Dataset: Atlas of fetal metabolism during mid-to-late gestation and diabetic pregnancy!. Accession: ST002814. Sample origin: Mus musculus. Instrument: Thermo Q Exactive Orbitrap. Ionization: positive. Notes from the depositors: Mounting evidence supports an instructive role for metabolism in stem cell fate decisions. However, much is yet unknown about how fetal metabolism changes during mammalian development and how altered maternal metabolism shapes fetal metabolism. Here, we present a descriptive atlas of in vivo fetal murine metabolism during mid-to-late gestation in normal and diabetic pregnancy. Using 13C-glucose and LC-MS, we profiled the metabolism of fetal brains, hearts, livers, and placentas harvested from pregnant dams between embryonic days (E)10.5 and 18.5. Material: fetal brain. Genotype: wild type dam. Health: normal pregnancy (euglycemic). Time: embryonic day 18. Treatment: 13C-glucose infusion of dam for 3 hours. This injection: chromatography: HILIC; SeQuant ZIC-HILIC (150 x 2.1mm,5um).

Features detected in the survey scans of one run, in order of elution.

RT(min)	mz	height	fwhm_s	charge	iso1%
1.13	421.172	7.5e3	17	-	-
1.13	161.117	7.4e3	27	-	-
1.13	272.257	7.2e3	58	-	-
1.13	179.106	7.2e3	17	-	-
1.13	112.051	7.0e3	23	-	-
1.13	406.202	6.3e3	30	-	-
1.13	283.102	6.3e3	20	-	-
1.13	216.195	6.1e3	50	-	-
1.13	322.909	5.9e3	54	-	-
1.13	211.096	5.9e3	57	-	-
1.13	225.195	5.8e3	23	-	-
1.13	116.107	5.8e3	40	-	-
1.13	162.112	5.7e3	57	-	-
1.13	173.153	5.7e3	51	-	-
1.13	515.985	5.5e3	64	-	-
1.19	104.074	4.6e3	27	-	-
1.19	309.179	4.4e3	61	-	-
1.41	834.525	1.7e5	15	-	-
1.41	766.558	1.1e5	12	-	-
1.50	451.163	1.7e5	15	-	-
1.50	84.396	1.5e5	27	-	-
1.50	89.618	1.5e5	18	-	-
1.50	78.615	1.4e5	24	-	-
1.50	389.587	1.4e5	12	-	-
1.55	91.286	1.8e5	33	-	-
1.55	468.388	1.4e5	30	-	-
1.55	300.699	1.3e5	24	-	-
1.55	296.294	1.2e5	36	-	-
1.55	177.163	1.0e5	12	-	-
1.60	336.309	1.8e5	27	-	-
1.60	70.820	1.7e5	27	-	-
1.60	141.136	1.7e5	21	-	-
1.60	305.263	1.7e5	37	-	-
1.60	306.299	1.7e5	18	-	-
1.60	676.489	1.7e5	27	-	-
1.60	261.220	1.5e5	21	-	-
1.60	97.100	1.4e5	27	-	-
1.60	351.576	1.4e5	18	-	-
1.60	196.169	1.4e5	24	-	-
1.60	240.231	1.3e5	30	-	-
1.60	621.626	1.3e5	21	-	-
1.60	81.069	1.0e5	27	-	-
1.60	149.132	1.0e5	33	-	-
1.60	81.729	8.9e4	21	-	-
1.65	128.107	1.6e5	21	-	-
1.65	224.200	1.5e5	33	-	-
1.65	135.116	1.4e5	27	-	-
1.65	187.126	1.4e5	24	-	-
1.65	71.084	1.2e5	21	-	-
1.65	199.168	1.0e5	24	-	-
1.70	428.372	1.6e5	21	-	-
1.70	729.588	1.6e5	33	-	-
1.70	308.220	1.5e5	21	-	-
1.70	326.324	1.3e5	33	-	-
1.70	163.147	1.1e5	24	-	-
1.76	172.169	1.8e5	21	-	-
1.76	563.645	1.8e5	21	-	-
1.76	207.158	1.4e5	9	-	-
1.76	109.101	1.3e5	27	-	-
1.76	248.244	1.2e5	33	-	-
1.81	438.297	1.7e5	12	-	-
1.81	309.226	1.6e5	15	-	-
1.81	245.185	1.5e5	15	-	-
1.81	258.270	1.5e5	25	-	-
1.81	266.205	1.4e5	18	-	-
1.81	149.117	1.4e5	18	-	-
1.81	483.325	1.2e5	18	-	-
1.81	182.153	1.1e5	18	-	-
1.81	262.200	8.6e4	12	-	-
1.81	208.190	8.2e4	21	-	-
1.81	101.071	6.8e4	50	-	-
1.86	72.044	1.8e5	21	-	-
1.86	210.148	1.4e5	12	-	-
1.86	155.106	1.2e5	28	-	-
1.86	221.164	1.2e5	12	-	-
1.91	188.164	1.7e5	12	-	-
1.91	182.138	1.7e5	9	-	-
1.91	280.390	1.7e5	12	-	-
1.91	158.117	1.6e5	15	-	-
1.91	221.169	1.3e5	12	-	-
1.91	228.159	8.9e4	18	-	-
1.91	183.101	8.2e4	18	-	-
1.96	196.096	1.7e5	9	-	-
1.96	186.112	6.0e4	22	-	-
2.01	194.084	1.7e5	21	-	-
2.01	217.154	1.4e5	9	-	-
2.01	138.127	1.3e5	13	-	-
2.01	228.122	1.1e5	13	-	-
2.01	217.106	1.0e5	15	-	-
2.01	216.122	6.4e4	19	-	-
2.01	218.138	6.2e4	19	-	-
2.06	383.325	1.3e5	44	-	-
2.06	137.080	1.0e5	31	-	-
2.06	376.341	6.5e4	25	-	-
2.06	172.096	5.4e4	144	-	-
2.11	192.068	1.7e5	45	-	-
2.11	194.117	1.5e5	229	-	-
2.11	311.305	1.0e5	44	-	-
2.11	340.331	4.7e4	26	-	-
2.11	262.192	4.1e4	32	-	-
2.11	327.007	3.9e4	166	-	-
2.11	198.112	3.6e4	41	-	-
2.11	162.112	3.4e4	45	-	-
2.17	168.123	1.2e5	29	-	-
2.17	146.117	1.1e5	26	-	-
2.17	125.071	9.9e4	28	-	-
2.17	130.086	9.2e4	51	-	-
2.17	462.296	9.0e4	16	-	-
2.17	112.087	6.4e4	95	-	-
2.17	590.358	5.4e4	29	-	-
2.17	452.383	5.3e4	22	-	-
2.17	381.296	5.3e4	35	-	-
2.17	320.234	4.8e4	25	-	-
2.22	151.096	1.5e5	29	-	-
2.22	100.076	7.1e4	48	-	-
2.22	180.065	6.8e4	44	-	-
2.22	197.093	4.7e4	22	-	-
2.22	127.086	3.3e4	25	-	-
2.22	157.169	3.2e4	16	-	-
2.27	208.154	1.5e5	38	-	-
2.27	173.128	6.6e4	22	-	-
2.27	134.081	5.3e4	25	-	-
2.27	282.109	2.3e4	22	-	-
2.32	86.060	7.9e4	121	-	-
2.32	190.049	5.6e4	57	-	-
2.32	189.131	4.9e4	51	-	-
2.32	191.110	3.7e4	144	-	-
2.38	234.133	1.0e5	67	-	-
2.38	282.408	8.9e4	13	-	-
2.38	212.083	6.8e4	44	-	-
2.38	212.105	6.5e4	35	-	-
2.38	509.183	4.7e4	38	-	-
2.38	132.102	4.7e4	48	-	-
2.38	579.367	3.7e4	25	-	-
2.38	153.091	2.7e4	51	-	-
2.38	186.123	2.3e4	83	-	-
2.43	148.042	1.8e5	44	-	-
2.43	146.072	6.1e4	54	-	-
2.43	259.164	3.1e4	57	-	-
2.48	282.230	1.6e5	19	-	-
2.48	127.050	4.9e4	35	-	-
2.48	102.055	4.2e4	51	-	-
2.48	265.079	2.4e4	25	-	-
2.48	107.070	2.3e4	35	-	-
2.54	146.980	1.2e5	54	-	-
2.54	404.326	8.0e4	22	-	-
2.54	161.092	7.0e4	41	-	-
2.54	123.019	5.7e4	19	-	-
2.54	123.070	4.7e4	16	-	-
2.54	176.037	3.5e4	41	-	-
2.59	124.052	4.9e4	22	-	-
2.59	243.097	4.4e4	32	-	-
2.59	154.097	2.0e4	29	-	-
2.59	175.047	1.9e4	22	-	-
2.59	214.252	1.8e4	13	-	-
2.64	160.096	1.5e5	57	-	-
2.64	150.058	6.4e4	32	-	-
2.64	154.049	5.2e4	35	-	-
2.64	123.051	4.0e4	22	-	-
2.64	332.330	3.2e4	54	-	-
2.64	123.092	2.5e4	22	-	-
2.64	145.097	2.2e4	42	-	-
2.64	199.107	2.0e4	38	-	-
2.64	394.351	1.9e4	74	-	-
2.64	176.128	1.6e4	38	-	-
2.64	223.117	1.5e4	22	-	-
2.69	123.040	6.3e4	64	-	-
2.69	262.023	2.3e4	29	-	-
2.75	189.123	6.8e4	67	-	-
2.75	282.327	6.2e4	45	-	-
2.75	147.076	6.2e4	35	-	-
2.75	170.092	4.7e4	45	-	-
2.75	233.091	4.0e4	42	-	-
2.75	271.074	2.7e4	35	-	-
2.75	235.117	2.4e4	122	-	-
2.75	148.096	2.1e4	19	-	-
2.75	222.079	1.9e4	38	-	-
2.75	279.133	1.6e4	41	-	-
2.75	196.016	1.6e4	41	-	-
2.75	434.334	1.6e4	67	-	-
2.75	144.927	1.4e4	22	-	-
2.75	215.076	1.4e4	19	-	-
2.75	115.075	1.3e4	19	-	-
2.80	256.058	5.5e4	86	-	-
2.80	212.078	3.1e4	93	-	-
2.80	115.050	2.7e4	32	-	-
2.80	252.048	2.7e4	73	-	-
2.80	339.620	1.9e4	51	-	-
2.80	213.123	1.5e4	16	-	-
2.85	304.299	4.2e4	42	-	-
2.85	128.953	2.8e4	80	-	-
2.85	212.109	2.6e4	35	-	-
2.85	212.032	2.4e4	74	-	-
2.85	297.144	2.3e4	64	-	-
2.85	251.054	2.2e4	67	-	-
2.85	159.014	2.2e4	19	-	-
2.85	167.073	1.6e4	19	-	-
2.85	180.044	1.4e4	67	-	-
2.85	124.039	1.3e4	13	-	-
2.91	212.074	3.2e4	32	-	-
2.91	266.138	1.9e4	29	-	-
2.91	170.081	1.9e4	119	-	-
2.91	269.149	1.6e4	38	-	-
2.91	384.219	1.4e4	112	-	-
2.96	219.133	7.4e4	45	-	-
2.96	212.013	6.9e4	42	-	-
2.96	212.130	5.7e4	64	-	-
2.96	309.325	5.5e4	54	-	-
2.96	142.086	4.7e4	147	-	-
2.96	260.160	3.8e4	51	-	-
2.96	146.165	3.7e4	57	-	-
2.96	212.115	3.5e4	22	-	-
2.96	329.004	3.1e4	289	-	-
2.96	150.055	3.0e4	29	-	-
2.96	164.037	2.1e4	41	-	-
2.96	254.101	1.8e4	42	-	-
2.96	261.144	1.7e4	29	-	-
2.96	129.066	1.5e4	61	-	-
3.01	286.102	1.0e5	38	-	-
3.01	169.060	7.3e4	45	-	-
3.01	217.118	4.1e4	61	-	-
3.01	282.245	4.1e4	29	-	-
3.01	154.061	3.4e4	38	-	-
3.01	212.136	3.4e4	67	-	-
3.01	377.144	3.2e4	38	-	-
3.01	269.160	2.3e4	51	-	-
3.01	282.400	2.3e4	26	-	-
3.01	223.107	1.5e4	42	-	-
3.01	118.123	1.5e4	26	-	-
3.07	206.080	6.1e4	35	-	-
3.07	462.150	5.3e4	29	-	-
3.07	224.091	4.0e4	45	-	-
3.07	148.133	3.0e4	35	-	-
3.07	113.035	2.7e4	45	-	-
3.07	229.081	2.6e4	29	-	-
3.07	113.071	2.2e4	45	-	-
3.07	308.084	1.5e4	23	-	-
3.07	257.168	1.5e4	109	-	-
3.07	388.195	1.5e4	51	-	-
3.07	325.142	1.3e4	45	-	-
3.07	225.090	1.1e4	32	-	-
3.07	273.143	1.1e4	23	-	-
3.12	312.129	1.0e5	45	1	13
3.12	168.101	3.2e4	48	-	-
3.12	220.135	2.8e4	51	-	-
3.12	232.117	1.8e4	86	-	-
3.12	189.148	1.7e4	119	-	-
3.12	232.142	1.7e4	29	-	-
3.12	227.102	1.6e4	70	-	-
3.18	220.096	2.4e4	51	-	-
3.18	305.085	2.4e4	35	-	-
3.18	164.091	2.1e4	61	-	-
3.18	434.037	1.5e4	74	-	-
3.18	310.328	1.5e4	42	-	-
3.18	273.045	1.2e4	22	-	-
3.18	107.070	1.2e4	29	-	-
3.18	241.092	1.2e4	26	-	-
3.23	245.117	2.0e4	39	-	-
3.23	193.001	1.7e4	109	-	-
3.23	240.101	1.5e4	32	-	-
3.23	187.096	1.4e4	42	-	-
3.23	290.268	1.4e4	77	-	-
3.23	265.175	1.3e4	32	-	-
3.23	136.075	1.2e4	42	-	-
3.23	211.169	1.0e4	19	-	-
3.28	461.209	1.4e5	39	-	-
3.28	220.128	8.0e4	45	-	-
3.28	217.081	8.0e4	51	1	22
3.28	220.138	2.6e4	45	-	-
3.28	475.168	1.8e4	19	-	-
3.28	180.087	1.7e4	48	-	-
3.28	177.054	1.3e4	35	-	-
3.28	272.149	1.0e4	26	-	-
3.33	453.186	1.8e5	42	1	18
3.33	258.073	1.4e5	45	1	12
3.33	220.154	9.3e4	42	-	-
3.33	220.081	8.3e4	45	-	-
3.33	212.086	7.9e4	54	-	-
3.33	150.112	5.0e4	48	-	-
3.33	220.103	4.8e4	39	-	-
3.33	276.180	4.7e4	87	-	-
3.33	281.294	4.5e4	58	-	-
3.33	264.081	4.2e4	32	-	-
3.33	178.035	1.5e4	125	-	-
3.33	274.273	1.4e4	35	-	-
3.33	323.094	1.3e4	29	-	-
3.33	219.046	1.2e4	35	-	-
3.33	221.058	1.1e4	19	-	-
3.39	184.096	1.0e5	54	-	-
3.39	246.113	8.3e4	48	-	-
3.39	479.190	5.6e4	42	-	-
3.39	324.090	4.9e4	48	-	-
3.39	276.195	4.2e4	268	-	-
3.39	257.112	3.3e4	45	-	-
3.39	98.023	2.9e4	45	-	-
3.39	165.086	2.2e4	45	-	-
3.39	311.126	2.1e4	51	-	-
3.39	271.113	1.6e4	22	-	-
3.39	225.122	1.5e4	45	-	-
3.39	117.066	1.4e4	58	-	-
3.39	157.122	1.1e4	29	-	-
3.44	220.205	7.0e4	39	-	-
3.44	221.115	6.3e4	45	-	-
3.44	220.150	6.2e4	35	-	-
3.44	212.178	4.4e4	51	-	-
3.44	220.033	4.3e4	19	-	-
3.44	220.100	2.8e4	38	-	-
3.44	212.016	2.3e4	19	-	-
3.44	405.198	1.8e4	64	-	-
3.44	269.100	1.6e4	42	-	-
3.49	245.095	5.8e4	51	-	-
3.49	219.088	1.8e4	29	-	-
3.49	480.230	1.7e4	35	-	-
3.49	346.072	1.4e4	42	-	-
3.49	213.112	1.4e4	58	-	-
3.49	251.077	1.3e4	13	-	-
3.49	469.194	1.1e4	32	-	-
3.55	256.165	1.1e5	166	-	-
3.55	220.078	6.1e4	48	-	-
3.55	90.055	5.5e4	45	-	-
3.55	220.132	4.1e4	58	-	-
3.55	182.056	3.8e4	45	-	-
3.55	462.212	3.0e4	39	-	-
3.55	220.070	3.0e4	26	-	-
3.55	126.066	2.6e4	42	-	-
3.55	255.144	1.8e4	32	-	-
3.55	212.067	1.7e4	71	-	-
3.55	238.179	1.3e4	71	-	-
3.55	169.085	1.2e4	54	-	-
3.55	431.105	1.2e4	16	-	-
3.55	178.986	1.1e4	22	-	-
3.60	245.149	1.6e5	61	1	13
3.60	146.081	1.1e5	48	-	-
3.60	114.055	8.0e4	19	-	-
3.60	182.048	6.3e4	35	-	-
3.60	390.222	3.8e4	54	-	-
3.60	234.982	3.0e4	48	-	-
3.60	135.075	2.4e4	38	-	-
3.60	195.096	2.1e4	22	-	-
3.60	243.137	1.6e4	29	-	-
3.60	480.193	1.4e4	29	-	-
3.60	346.160	1.3e4	26	-	-
3.60	191.102	1.3e4	19	-	-
3.65	171.076	8.8e4	45	-	-
3.65	190.014	7.4e4	35	-	-
3.65	211.996	7.2e4	35	-	-
3.65	192.086	6.9e4	42	-	-
3.65	220.152	6.7e4	19	-	-
3.65	401.101	6.5e4	32	-	-
3.65	200.091	6.4e4	42	-	-
3.65	139.050	6.0e4	51	-	-
3.65	218.102	5.8e4	45	-	-
3.65	313.174	5.5e4	245	-	-
3.65	185.059	5.4e4	26	-	-
3.65	242.112	5.0e4	45	-	-
3.65	220.029	4.7e4	29	-	-
3.65	213.051	2.7e4	35	-	-
3.65	175.107	1.9e4	90	-	-
3.65	355.171	1.6e4	13	-	-
3.65	176.070	1.6e4	19	-	-
3.65	293.076	1.6e4	26	-	-
3.65	148.096	1.5e4	35	-	-
3.65	231.123	1.4e4	39	-	-
3.65	427.153	1.3e4	35	-	-
3.65	182.102	1.2e4	16	-	-
3.65	183.076	1.1e4	35	-	-
3.65	270.180	1.0e4	26	-	-
3.71	258.169	2.9e4	19	-	-
3.71	139.042	2.4e4	39	-	-
3.71	137.058	2.3e4	45	-	-
3.71	148.087	1.4e4	32	-	-
3.71	200.164	1.3e4	35	-	-
3.71	401.002	1.3e4	16	-	-
3.76	219.141	1.3e5	45	-	-
3.76	215.138	7.8e4	22	-	-
3.76	210.133	5.7e4	35	-	-
3.76	228.268	4.8e4	45	-	-
3.76	126.022	4.4e4	22	-	-
3.76	186.075	3.9e4	39	-	-
3.76	246.144	3.7e4	39	-	-
3.76	174.075	3.1e4	103	-	-
3.76	205.118	2.6e4	45	-	-
3.76	114.061	2.3e4	26	-	-
3.82	333.175	7.2e4	19	-	-
3.82	115.086	6.9e4	19	-	-
3.82	220.144	5.1e4	42	-	-
3.82	114.034	4.6e4	19	-	-
3.82	136.048	3.9e4	32	-	-
3.82	302.304	3.2e4	26	-	-
3.82	171.137	2.4e4	207	-	-
3.82	221.148	1.6e4	32	-	-
3.82	246.097	1.4e4	29	-	-
3.87	166.028	1.0e5	16	1	14
3.87	115.063	7.4e4	29	-	-
3.87	146.117	5.5e4	39	-	-
3.87	423.082	5.2e4	42	-	-
3.87	227.124	4.7e4	26	-	-
3.87	152.037	3.9e4	35	-	-
3.87	300.288	2.8e4	26	-	-
3.87	252.089	2.0e4	38	-	-
